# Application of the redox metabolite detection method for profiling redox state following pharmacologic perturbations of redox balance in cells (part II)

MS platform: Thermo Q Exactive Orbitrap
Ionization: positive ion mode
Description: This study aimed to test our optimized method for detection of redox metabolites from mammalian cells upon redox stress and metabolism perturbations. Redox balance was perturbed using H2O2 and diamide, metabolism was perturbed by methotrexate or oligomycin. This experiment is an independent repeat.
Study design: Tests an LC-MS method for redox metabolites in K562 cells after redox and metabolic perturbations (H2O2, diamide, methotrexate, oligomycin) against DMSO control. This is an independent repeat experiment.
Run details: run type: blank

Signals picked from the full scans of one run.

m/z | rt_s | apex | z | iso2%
118.068 | 1196 | 3.3e4 | - | -
91.054 | 1196 | 3.1e4 | - | -
371.101 | 1196 | 2.9e4 | - | -
193.095 | 1196 | 2.9e4 | - | -
215.164 | 1196 | 2.8e4 | - | -
200.938 | 1196 | 2.8e4 | - | -
120.972 | 1196 | 2.6e4 | - | -
550.217 | 1196 | 2.6e4 | - | -
156.945 | 1196 | 2.5e4 | - | -
211.108 | 1196 | 2.0e4 | - | -
213.185 | 1199 | 3.2e4 | - | -
358.233 | 1199 | 3.0e4 | - | -
144.138 | 1199 | 3.0e4 | - | -
86.060 | 1199 | 2.7e4 | - | -
196.938 | 1199 | 2.4e4 | - | -
217.107 | 1199 | 2.3e4 | - | -
268.190 | 1199 | 2.1e4 | - | -
171.100 | 1201 | 3.7e4 | - | -
162.099 | 1201 | 3.6e4 | - | -
179.064 | 1201 | 3.0e4 | - | -
142.086 | 1201 | 2.9e4 | - | -
151.075 | 1201 | 2.7e4 | - | -
464.144 | 1201 | 2.6e4 | - | -
232.169 | 1201 | 2.5e4 | - | -
156.102 | 1201 | 2.5e4 | - | -
102.128 | 1201 | 2.5e4 | - | -
227.175 | 1201 | 1.9e4 | - | -
236.113 | 1203 | 3.8e4 | - | -
181.979 | 1203 | 3.8e4 | - | -
344.034 | 1203 | 3.5e4 | - | -
400.881 | 1203 | 2.8e4 | - | -
170.118 | 1203 | 2.4e4 | - | -
306.902 | 1203 | 2.2e4 | - | -
157.979 | 1203 | 2.1e4 | - | -
137.096 | 1205 | 3.4e4 | - | -
224.164 | 1205 | 3.3e4 | - | -
221.138 | 1205 | 3.3e4 | - | -
186.185 | 1205 | 3.1e4 | - | -
203.007 | 1205 | 2.8e4 | - | -
178.035 | 1205 | 2.6e4 | - | -
215.094 | 1205 | 2.4e4 | - | -
227.164 | 1205 | 2.4e4 | - | -
88.112 | 1205 | 2.3e4 | - | -
137.060 | 1205 | 2.1e4 | - | -
418.861 | 1205 | 2.0e4 | - | -
398.874 | 1207 | 3.2e4 | - | -
173.117 | 1207 | 3.1e4 | - | -
294.227 | 1207 | 3.1e4 | - | -
158.081 | 1207 | 3.0e4 | - | -
175.981 | 1207 | 3.0e4 | - | -
300.201 | 1207 | 2.9e4 | - | -
183.138 | 1207 | 2.8e4 | - | -
206.067 | 1207 | 2.8e4 | - | -
262.143 | 1207 | 2.5e4 | - | -
180.945 | 1210 | 3.4e4 | - | -
187.133 | 1210 | 2.8e4 | - | -
237.169 | 1212 | 3.8e4 | - | -
180.159 | 1212 | 3.0e4 | - | -
200.938 | 1212 | 2.8e4 | - | -
442.863 | 1214 | 3.2e4 | - | -
177.113 | 1214 | 3.2e4 | - | -
184.961 | 1214 | 3.1e4 | - | -
259.956 | 1214 | 3.0e4 | - | -
256.983 | 1214 | 3.0e4 | - | -
195.138 | 1214 | 2.9e4 | - | -
151.075 | 1214 | 2.8e4 | - | -
256.165 | 1214 | 2.7e4 | - | -
126.055 | 1214 | 2.3e4 | - | -
371.315 | 1214 | 2.1e4 | - | -
120.972 | 1214 | 2.1e4 | - | -
127.112 | 1216 | 3.9e4 | - | -
134.955 | 1216 | 2.5e4 | - | -
211.133 | 1216 | 2.4e4 | - | -
163.112 | 1216 | 2.2e4 | - | -
200.201 | 1216 | 2.2e4 | - | -
124.041 | 1216 | 2.2e4 | - | -
302.898 | 1218 | 3.4e4 | - | -
221.138 | 1218 | 3.2e4 | - | -
100.076 | 1218 | 3.1e4 | - | -
179.128 | 1218 | 2.8e4 | - | -
365.207 | 1218 | 2.7e4 | - | -
121.101 | 1218 | 2.6e4 | - | -
258.922 | 1218 | 2.5e4 | - | -
344.227 | 1218 | 2.5e4 | - | -
182.190 | 1218 | 2.4e4 | - | -
423.182 | 1218 | 2.4e4 | - | -
102.128 | 1218 | 2.3e4 | - | -
171.100 | 1221 | 4.2e4 | - | -
326.146 | 1221 | 3.2e4 | - | -
257.152 | 1221 | 3.2e4 | - | -
131.086 | 1221 | 3.0e4 | - | -
274.906 | 1221 | 2.6e4 | - | -
106.086 | 1221 | 2.5e4 | - | -
218.138 | 1221 | 2.3e4 | - | -
612.181 | 1221 | 2.1e4 | - | -
348.935 | 1223 | 2.1e4 | - | -
262.144 | 1223 | 2.1e4 | - | -
278.269 | 1225 | 3.4e4 | - | -
171.100 | 1225 | 3.3e4 | - | -
360.889 | 1225 | 3.1e4 | - | -
398.874 | 1225 | 2.9e4 | - | -
107.070 | 1225 | 2.6e4 | - | -
227.164 | 1225 | 2.5e4 | - | -
277.179 | 1225 | 2.5e4 | - | -
201.160 | 1225 | 2.4e4 | - | -
126.091 | 1225 | 2.4e4 | - | -
358.233 | 1225 | 2.1e4 | - | -
218.984 | 1227 | 2.5e4 | - | -
240.924 | 1227 | 1.9e4 | - | -
304.175 | 1229 | 3.0e4 | - | -
277.967 | 1229 | 3.0e4 | - | -
187.097 | 1229 | 2.7e4 | - | -
198.112 | 1229 | 2.6e4 | - | -
96.957 | 1229 | 2.2e4 | - | -
200.201 | 1231 | 2.7e4 | - | -
155.118 | 1234 | 4.0e4 | - | -
251.070 | 1234 | 3.7e4 | - | -
294.227 | 1234 | 2.8e4 | - | -
213.148 | 1234 | 2.7e4 | - | -
88.112 | 1234 | 2.6e4 | - | -
182.190 | 1234 | 2.5e4 | - | -
100.039 | 1234 | 2.5e4 | - | -
259.956 | 1234 | 2.3e4 | - | -
297.948 | 1234 | 2.0e4 | - | -
201.112 | 1234 | 1.9e4 | - | -
144.066 | 1236 | 2.7e4 | - | -
180.102 | 1236 | 2.5e4 | - | -
121.101 | 1236 | 2.5e4 | - | -
276.945 | 1236 | 2.4e4 | - | -
184.181 | 1236 | 2.2e4 | - | -
268.190 | 1238 | 2.9e4 | - | -
256.165 | 1238 | 2.9e4 | - | -
157.979 | 1238 | 2.6e4 | - | -
374.903 | 1238 | 2.3e4 | - | -
199.980 | 1238 | 2.2e4 | - | -
167.143 | 1238 | 2.0e4 | - | -
201.160 | 1238 | 1.8e4 | - | -
178.123 | 1240 | 2.9e4 | - | -
398.873 | 1240 | 2.8e4 | - | -
151.075 | 1240 | 2.8e4 | - | -
153.051 | 1240 | 2.7e4 | - | -
180.159 | 1240 | 2.7e4 | - | -
198.956 | 1240 | 2.7e4 | - | -
342.170 | 1240 | 2.5e4 | - | -
144.138 | 1240 | 2.5e4 | - | -
187.133 | 1242 | 3.1e4 | - | -
203.007 | 1242 | 2.7e4 | - | -
165.091 | 1242 | 2.4e4 | - | -
400.881 | 1242 | 2.2e4 | - | -
550.217 | 1242 | 1.8e4 | - | -
365.207 | 1245 | 2.3e4 | - | -
250.994 | 1247 | 3.0e4 | - | -
224.164 | 1247 | 2.7e4 | - | -
223.096 | 1247 | 2.5e4 | - | -
358.233 | 1247 | 2.4e4 | - | -
218.139 | 1247 | 2.4e4 | - | -
193.122 | 1247 | 2.3e4 | - | -
448.363 | 1247 | 2.2e4 | - | -
87.044 | 1247 | 2.1e4 | - | -
178.131 | 1249 | 3.2e4 | - | -
134.955 | 1249 | 3.0e4 | - | -
255.232 | 1249 | 2.9e4 | - | -
277.179 | 1249 | 2.8e4 | - | -
230.175 | 1249 | 2.8e4 | - | -
280.910 | 1249 | 2.4e4 | - | -
200.201 | 1249 | 2.3e4 | - | -
106.086 | 1249 | 1.9e4 | - | -
